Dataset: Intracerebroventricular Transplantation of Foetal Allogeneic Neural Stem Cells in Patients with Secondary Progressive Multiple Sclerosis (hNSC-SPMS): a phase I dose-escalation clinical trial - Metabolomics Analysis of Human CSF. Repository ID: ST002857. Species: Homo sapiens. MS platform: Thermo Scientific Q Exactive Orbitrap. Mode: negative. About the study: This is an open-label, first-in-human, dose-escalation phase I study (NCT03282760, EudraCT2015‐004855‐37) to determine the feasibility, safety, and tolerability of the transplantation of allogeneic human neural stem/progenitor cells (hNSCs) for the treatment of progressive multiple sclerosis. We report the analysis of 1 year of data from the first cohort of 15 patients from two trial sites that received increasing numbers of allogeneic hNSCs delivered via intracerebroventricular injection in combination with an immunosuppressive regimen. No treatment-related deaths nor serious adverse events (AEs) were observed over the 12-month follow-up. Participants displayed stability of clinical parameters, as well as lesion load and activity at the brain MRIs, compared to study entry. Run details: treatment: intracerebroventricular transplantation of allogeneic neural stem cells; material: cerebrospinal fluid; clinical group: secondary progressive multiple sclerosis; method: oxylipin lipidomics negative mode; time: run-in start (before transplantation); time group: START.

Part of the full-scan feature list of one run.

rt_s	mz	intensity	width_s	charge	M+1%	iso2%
318	301.0411	2.2e5	3	-	-	-
318	639.1818	1.6e5	4	-	-	-
318	242.0387	1.5e5	3	-	-	-
318	598.1300	1.5e5	3	-	-	-
318	374.0456	1.4e5	3	-	-	-
318	167.0191	1.4e5	4	-	-	-
318	301.0054	1.3e5	2	-	-	-
318	106.0397	1.2e5	3	-	-	-
318	436.0829	1.1e5	6	-	-	-
318	387.0972	9.8e4	3	-	-	-
318	101.9324	9.1e4	2	-	-	-
318	145.0494	7.6e4	3	-	-	-
318	313.6559	2.6e5	5	-	-	-
318	150.9877	2.1e5	2	-	-	-
318	221.0485	2.1e5	3	-	-	-
318	165.2605	1.3e5	2	-	-	-
318	243.0353	1.1e5	4	-	-	-
318	164.8183	1.1e5	3	-	-	-
318	143.0452	7.6e4	4	-	-	-
318	643.1404	1.7e5	2	-	-	-
318	157.0109	1.6e5	28	-	-	-
318	117.0544	1.3e5	22	-	-	-
318	390.0768	2.0e5	6	-	-	-
318	127.0500	1.9e5	3	-	-	-
318	599.1141	1.7e5	2	-	-	-
318	511.0618	1.6e5	2	-	-	-
318	507.0308	1.3e5	4	-	-	-
318	139.0059	1.3e5	3	-	-	-
318	437.0243	1.0e5	3	-	-	-
319	553.1094	2.2e5	3	-	-	-
319	531.0462	1.4e5	1	-	-	-
319	449.3123	1.1e5	3	-	-	-
319	535.0984	6.8e4	2	-	-	-
319	656.1604	9.7e4	8	-	-	-
319	377.0037	7.9e4	2	-	-	-
319	158.9775	5.6e4	7	-	-	-
319	146.9819	4.4e4	16	-	-	-
319	102.9554	3.7e4	4	-	-	-
320	222.6833	1.9e5	4	-	-	-
320	649.0892	7.5e4	2	-	-	-
320	419.0508	6.3e4	2	-	-	-
320	299.2588	6.2e4	3	-	-	-
320	729.1788	6.0e4	17	-	-	-
320	312.5055	6.0e4	3	-	-	-
320	381.0535	4.6e4	2	-	-	-
320	780.0730	4.4e4	2	-	-	-
320	661.0258	4.4e4	2	-	-	-
320	576.0712	3.5e4	2	-	-	-
320	166.0864	3.5e4	16	-	-	-
320	160.8918	3.4e4	17	-	-	-
320	595.1011	1.1e5	2	1	54	28
320	451.0229	7.1e4	2	-	-	-
320	577.0682	5.4e4	2	-	-	-
320	223.6762	3.9e4	3	-	-	-
320	239.6699	3.1e4	3	-	-	-
320	433.0112	9.4e4	3	-	-	-
320	248.9601	7.3e4	14	-	-	-
320	651.0865	5.0e4	2	-	-	-
320	433.1028	4.3e4	3	-	-	-
320	495.0660	3.2e4	3	-	-	-
320	241.1807	3.1e4	10	-	-	-
320	218.9821	2.7e4	5	-	-	-
320	168.1021	2.1e4	16	-	-	-
321	171.0266	6.7e4	16	-	-	-
321	317.1061	6.2e4	4	-	-	-
321	123.0551	4.8e4	15	-	-	-
321	215.0091	4.2e4	2	-	-	-
321	301.0055	3.6e4	3	-	-	-
321	153.1022	3.5e4	2	-	-	-
321	108.0441	2.2e4	14	-	-	-
321	224.6712	2.2e4	3	-	-	-
321	161.8931	2.1e4	16	-	-	-
321	301.0231	2.2e5	4	-	-	-
321	154.0863	4.5e4	16	-	-	-
321	557.0592	4.5e4	3	1	38	-
321	241.4472	3.6e4	2	-	-	-
321	138.0549	3.1e4	15	-	-	-
321	148.0506	2.4e4	8	-	-	-
321	149.1982	2.4e4	2	-	-	-
321	721.1285	2.1e4	1	-	-	-
321	431.0326	2.1e5	7	-	-	-
321	165.2611	6.0e4	3	-	-	-
321	433.0296	3.4e4	5	-	-	-
321	425.0537	2.1e4	10	-	-	-
321	124.0392	2.0e4	14	-	-	-
322	164.8202	3.6e4	6	-	-	-
322	255.1349	1.9e4	15	-	-	-
322	223.3804	5.0e4	2	-	-	-
322	121.0283	4.3e4	16	-	-	-
322	379.2686	4.1e4	16	-	-	-
322	512.2369	3.0e4	3	-	-	-
322	204.9399	2.2e4	8	-	-	-
323	658.1586	2.3e4	13	-	-	-
323	553.1096	7.6e4	3	1	58	41
323	590.0871	7.5e4	3	-	-	-
323	643.1414	4.9e4	3	1	56	43
323	437.0248	4.4e4	3	1	33	-
323	318.9801	3.6e4	3	-	-	-
323	453.1625	3.4e4	3	-	-	-
323	616.1047	3.1e4	3	-	-	-
323	361.0269	2.3e4	2	-	-	-
323	312.5051	2.1e4	3	-	-	-
323	153.0659	2.0e4	14	-	-	-
323	105.0445	1.9e4	13	-	-	-
324	509.0643	2.9e5	3	1	35	22
324	667.0483	2.6e5	2	1	50	35
324	391.0195	1.5e5	3	1	26	19
324	418.9585	1.3e5	3	1	40	27
324	531.0463	1.3e5	3	1	41	24
324	591.0838	9.8e4	3	1	37	20
324	713.0535	9.5e4	2	1	59	38
324	689.0925	9.2e4	2	1	45	42
324	759.0438	8.6e4	3	1	62	43
324	433.0665	7.5e4	3	1	32	-
324	467.0523	5.6e4	3	-	-	-
324	735.0349	4.8e4	3	1	54	-
324	662.0560	4.3e4	2	-	-	-
324	535.0982	4.2e4	3	1	52	44
324	527.0206	3.9e4	3	1	42	-
324	576.9969	3.0e4	2	-	-	-
324	525.0788	2.9e4	3	-	-	-
324	703.0250	2.7e4	2	-	-	-
324	689.0306	2.5e4	2	-	-	-
324	127.0864	2.2e4	11	-	-	-
324	165.0659	2.0e4	14	-	-	-
324	703.1081	2.0e4	2	-	-	-
324	643.0860	2.1e4	3	-	-	-
325	497.0929	1.3e5	14	1	40	52
325	659.0822	2.2e4	5	1	54	-
325	144.0655	2.2e4	15	-	-	-
325	439.2832	4.1e4	3	1	37	46
325	655.0685	2.0e4	4	-	-	-
326	271.2280	1.3e5	3	1	15	-
326	569.0674	3.1e4	3	-	-	-
326	649.0889	1.1e5	3	1	55	73
326	451.0228	1.1e5	4	1	36	20
326	433.0113	1.6e5	5	1	32	19
326	505.0512	4.5e4	6	1	49	41
326	489.2779	2.7e4	4	-	-	-
327	595.1017	2.3e5	4	1	54	33
327	493.0696	1.1e5	5	1	39	-
327	659.4018	4.6e4	3	1	40	-
327	591.0499	3.8e4	4	1	58	52
327	573.0901	3.1e4	5	1	46	63
327	773.0947	2.9e4	3	1	72	62
327	537.1142	2.9e4	4	1	36	-
327	369.3009	2.8e4	3	-	-	-
327	133.0396	2.1e4	16	-	-	-
327	654.4591	2.2e4	6	-	-	-
328	227.2013	1.1e5	3	1	16	-
328	295.1894	4.5e4	2	-	-	-
328	559.0568	4.2e4	2	-	-	-
328	301.0300	2.6e4	3	-	-	-
328	615.0739	3.9e4	5	-	-	-
328	653.0869	3.1e4	6	1	51	-
328	541.1424	2.7e4	5	1	54	-
328	253.0750	2.1e4	1	-	-	-
329	490.9964	2.1e5	3	1	43	23
329	739.0880	1.6e5	2	1	61	43
329	717.1056	1.3e5	2	1	67	47
329	649.0357	9.6e4	2	1	55	47
329	734.0959	8.5e4	2	1	57	53
329	137.0264	5.9e4	12	-	-	-
329	159.0085	5.6e4	2	-	-	-
329	641.1073	5.1e4	3	1	56	43
329	761.1325	5.0e4	3	-	-	-
329	307.0472	4.9e4	3	-	-	-
329	755.1328	3.0e4	3	1	75	-
329	748.1476	2.7e4	3	1	75	59
329	775.1837	2.1e4	2	-	-	-
329	127.0367	2.0e4	3	-	-	-
329	721.1291	2.3e5	2	1	56	72
329	725.1245	5.2e4	3	1	36	-
329	233.0280	4.8e4	3	-	-	-
329	762.1326	4.1e4	2	1	63	31
329	433.0299	3.6e4	8	-	-	-
329	493.9957	2.7e4	2	-	-	-
329	185.0994	2.5e4	4	-	-	-
329	785.0928	2.0e4	2	-	-	-
330	568.3625	6.8e4	2	1	33	-
330	597.0801	3.9e4	3	-	-	-
330	691.4280	5.8e4	4	1	37	-
330	358.0137	3.1e4	4	-	-	-
330	685.4180	2.8e4	3	-	-	-
331	327.2331	2.4e5	2	1	23	-
331	659.0272	1.1e5	3	1	58	35
331	732.0674	5.0e4	5	-	-	-
331	733.0655	4.2e4	5	1	48	-
331	643.0862	4.0e4	2	1	50	-
331	395.2204	3.0e4	2	-	-	-
331	557.4788	1.9e4	2	-	-	-
331	475.1601	1.9e4	2	-	-	-
331	323.2206	6.6e4	4	1	19	-
331	256.2362	6.5e4	4	-	-	-
331	585.5103	4.5e4	3	-	-	-
331	425.1119	2.3e4	2	-	-	-
331	749.0771	2.0e4	3	-	-	-
331	299.2592	4.1e4	3	-	-	-
332	351.2518	3.5e4	4	-	-	-
332	116.9196	2.7e4	4	-	-	-
